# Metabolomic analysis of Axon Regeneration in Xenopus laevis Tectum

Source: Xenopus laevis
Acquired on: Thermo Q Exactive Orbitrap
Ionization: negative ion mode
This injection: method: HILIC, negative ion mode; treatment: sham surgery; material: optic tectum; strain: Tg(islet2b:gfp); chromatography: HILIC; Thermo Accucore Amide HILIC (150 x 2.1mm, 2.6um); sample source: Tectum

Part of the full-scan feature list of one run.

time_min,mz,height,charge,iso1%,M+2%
3.22,139.0011,3.2e4,-,-,-
3.22,177.8649,3.1e4,-,-,-
3.22,189.9311,3.0e4,-,-,-
3.22,203.7987,2.9e4,-,-,-
3.22,194.9882,2.9e4,-,-,-
3.22,219.8553,2.8e4,-,-,-
3.22,227.7937,2.8e4,-,-,-
3.22,186.0015,2.6e4,-,-,-
3.22,309.9588,2.6e4,-,-,-
3.22,224.9826,2.6e4,-,-,-
3.22,135.9701,2.5e4,-,-,-
3.22,125.8981,2.3e4,-,-,-
3.22,105.0182,2.2e4,-,-,-
3.22,191.8547,2.2e4,-,-,-
3.22,146.9378,2.0e4,-,-,-
3.22,179.8618,1.9e4,-,-,-
3.22,197.8124,1.9e4,-,-,-
3.22,262.9762,1.8e4,-,-,-
3.22,148.9516,1.7e4,-,-,-
3.22,231.9317,1.6e4,-,-,-
3.22,208.9875,1.5e4,-,-,-
3.22,214.8797,1.5e4,-,-,-
3.22,179.9022,1.4e4,-,-,-
3.22,182.8962,1.4e4,-,-,-
3.22,294.9824,1.3e4,-,-,-
3.22,260.1408,1.2e4,-,-,-
3.22,127.8963,1.2e4,-,-,-
3.22,264.9348,1.2e4,-,-,-
3.22,284.0812,1.2e4,-,-,-
3.22,192.9285,1.2e4,-,-,-
3.22,126.9349,1.2e4,-,-,-
3.22,195.8157,1.1e4,-,-,-
3.22,126.8800,1.1e4,-,-,-
3.22,159.8780,1.0e4,-,-,-
3.22,203.8441,9.6e3,-,-,-
3.22,245.9474,9.6e3,-,-,-
3.22,182.9880,9.1e3,-,-,-
3.22,163.8463,8.5e3,-,-,-
3.22,293.0896,8.0e3,-,-,-
3.22,223.8495,7.8e3,-,-,-
3.22,436.0718,7.4e3,-,-,-
3.22,179.8414,7.1e3,-,-,-
3.22,275.8245,7.1e3,-,-,-
3.22,157.8623,7.0e3,-,-,-
3.22,308.9643,7.0e3,-,-,-
3.22,210.8837,6.5e3,-,-,-
3.22,150.9408,6.2e3,-,-,-
3.22,188.9327,5.6e3,-,-,-
3.22,100.9027,5.4e3,-,-,-
3.22,131.9893,5.4e3,-,-,-
3.22,312.7315,5.3e3,-,-,-
3.22,117.0183,4.9e3,-,-,-
3.22,256.8224,4.8e3,-,-,-
3.22,233.8273,4.5e3,-,-,-
3.22,234.7615,4.5e3,-,-,-
3.22,265.8513,4.4e3,-,-,-
3.22,265.7503,4.4e3,-,-,-
3.22,216.8769,4.3e3,-,-,-
3.22,207.9183,4.2e3,-,-,-
3.22,258.8194,4.2e3,-,-,-
3.22,789.5078,3.7e3,-,-,-
3.22,245.8529,3.6e3,-,-,-
3.22,197.8821,3.0e3,-,-,-
3.22,345.9827,2.7e3,-,-,-
3.22,239.7933,2.7e3,-,-,-
3.24,336.0781,5.4e4,-,-,-
3.24,391.1895,4.4e4,1,22,-
3.24,345.1837,2.7e4,-,-,-
3.24,211.0649,2.7e4,-,-,-
3.24,418.0814,2.3e4,1,16,-
3.24,314.1126,1.9e4,-,-,-
3.24,178.8798,1.3e4,-,-,-
3.24,246.1249,1.1e4,-,-,-
3.24,318.0875,1.0e4,-,-,-
3.24,287.0782,9.8e3,-,-,-
3.24,353.0763,9.5e3,-,-,-
3.24,368.0844,8.8e3,-,-,-
3.24,209.0615,8.7e3,-,-,-
3.24,146.9075,6.8e3,-,-,-
3.24,498.2804,6.8e3,-,-,-
3.24,124.9540,6.6e3,-,-,-
3.24,288.0883,6.4e3,-,-,-
3.24,128.9320,6.3e3,-,-,-
3.24,306.9670,6.3e3,-,-,-
3.24,174.0878,4.9e3,-,-,-
3.24,286.0729,4.5e3,-,-,-
3.24,329.1315,4.3e3,-,-,-
3.24,131.0353,4.2e3,-,-,-
3.24,141.8942,4.1e3,-,-,-
3.24,789.4907,3.7e3,-,-,-
3.24,110.9327,3.5e3,-,-,-
3.24,316.7267,1.8e3,-,-,-
3.27,172.0832,1.6e4,-,-,-
3.29,113.9878,4.4e4,-,-,-
3.29,118.9914,3.9e3,-,-,-
3.29,237.7954,3.5e3,-,-,-
3.29,255.8818,1.9e3,-,-,-
3.31,142.8957,3.5e4,-,-,-
3.31,105.9593,1.5e4,-,-,-
3.31,179.8633,7.8e3,-,-,-
3.31,296.9817,5.7e3,-,-,-
3.31,432.0969,2.4e3,-,-,-
3.31,297.1533,2.3e3,-,-,-
3.33,177.8649,3.4e4,-,-,-
3.33,181.8603,9.1e3,-,-,-
3.33,189.8919,4.0e3,-,-,-
3.38,137.0082,4.3e4,-,-,-
3.38,248.9605,3.8e4,-,-,-
3.38,105.0182,3.5e4,-,-,-
3.38,93.0067,3.4e4,-,-,-
3.38,107.9927,3.3e4,-,-,-
3.38,161.8415,2.9e4,-,-,-
3.38,221.8522,2.8e4,-,-,-
3.38,173.0844,2.0e4,-,-,-
3.38,197.8124,1.9e4,-,-,-
3.38,196.9465,1.9e4,-,-,-
3.38,185.8651,1.8e4,-,-,-
3.38,172.0913,1.7e4,-,-,-
3.38,316.9481,1.7e4,-,-,-
3.38,118.0135,1.6e4,-,-,-
3.38,129.9748,1.6e4,-,-,-
3.38,264.9347,1.6e4,-,-,-
3.38,159.8444,1.5e4,-,-,-
3.38,169.8732,1.3e4,-,-,-
3.38,232.1090,1.3e4,-,-,-
3.38,92.9268,1.3e4,-,-,-
3.38,136.9088,1.3e4,-,-,-
3.38,245.9473,1.2e4,-,-,-
3.38,159.8779,1.1e4,-,-,-
3.38,332.9223,1.1e4,-,-,-
3.38,170.9434,1.0e4,-,-,-
3.38,161.8491,1.0e4,-,-,-
3.38,223.8493,9.8e3,-,-,-
3.38,90.9936,9.7e3,-,-,-
3.38,249.9421,9.4e3,-,-,-
3.38,104.9527,9.0e3,-,-,-
3.38,203.8440,8.7e3,-,-,-
3.38,118.9297,8.4e3,-,-,-
3.38,157.9667,7.4e3,-,-,-
3.38,91.0108,7.2e3,-,-,-
3.38,339.2002,7.0e3,-,-,-
3.38,311.9558,6.5e3,-,-,-
3.38,88.0028,6.1e3,-,-,-
3.38,91.0256,5.7e3,-,-,-
3.38,267.9531,5.7e3,-,-,-
3.38,87.7196,4.1e3,-,-,-
3.38,164.8385,4.1e3,-,-,-
3.38,116.9274,3.3e3,-,-,-
3.38,417.6447,2.9e3,-,-,-
3.40,142.8957,4.1e4,-,-,-
3.40,159.8686,3.0e4,-,-,-
3.40,139.0010,2.4e4,-,-,-
3.40,98.9056,1.5e4,-,-,-
3.40,192.9284,1.2e4,-,-,-
3.40,220.8140,1.2e4,-,-,-
3.40,243.7553,1.0e4,-,-,-
3.40,194.9238,4.5e3,-,-,-
3.40,98.9478,3.0e3,-,-,-
3.40,94.9641,2.3e3,-,-,-
3.41,180.8990,4.7e4,-,-,-
3.41,443.6787,4.4e4,-,-,-
3.41,148.0065,3.6e4,-,-,-
3.41,437.6877,3.1e4,-,-,-
3.41,191.8546,2.6e4,-,-,-
3.41,259.8165,2.5e4,-,-,-
3.41,135.9700,2.2e4,-,-,-
3.41,146.9377,1.9e4,-,-,-
3.41,132.8639,1.9e4,-,-,-
3.41,469.7129,1.8e4,-,-,-
3.41,224.8033,1.8e4,-,-,-
3.41,231.9315,1.6e4,-,-,-
3.41,467.7159,1.6e4,-,-,-
3.41,445.6757,1.5e4,-,-,-
3.41,214.8796,1.5e4,-,-,-
3.41,241.7579,1.3e4,-,-,-
3.41,471.7099,1.2e4,-,-,-
3.41,239.7603,1.2e4,-,-,-
3.41,413.6503,1.1e4,-,-,-
3.41,506.7079,1.0e4,-,-,-
3.41,199.7992,9.8e3,-,-,-
3.41,126.8800,9.2e3,-,-,-
3.41,392.1927,8.9e3,-,-,-
3.41,226.8014,8.6e3,-,-,-
3.41,384.9358,8.6e3,-,-,-
3.41,465.7191,8.0e3,-,-,-
3.41,130.9556,7.5e3,-,-,-
3.41,245.7927,7.1e3,-,-,-
3.41,141.8671,7.0e3,-,-,-
3.41,411.6532,6.5e3,-,-,-
3.41,210.8235,6.5e3,-,-,-
3.41,508.7051,6.4e3,-,-,-
3.41,182.8994,5.9e3,-,-,-
3.41,429.1452,5.9e3,-,-,-
3.41,161.8749,5.8e3,-,-,-
3.41,224.0772,5.7e3,-,-,-
3.41,182.0219,5.6e3,-,-,-
3.41,150.9407,5.6e3,-,-,-
3.41,452.6800,5.5e3,-,-,-
3.41,434.5797,5.5e3,-,-,-
3.41,258.8193,5.2e3,-,-,-
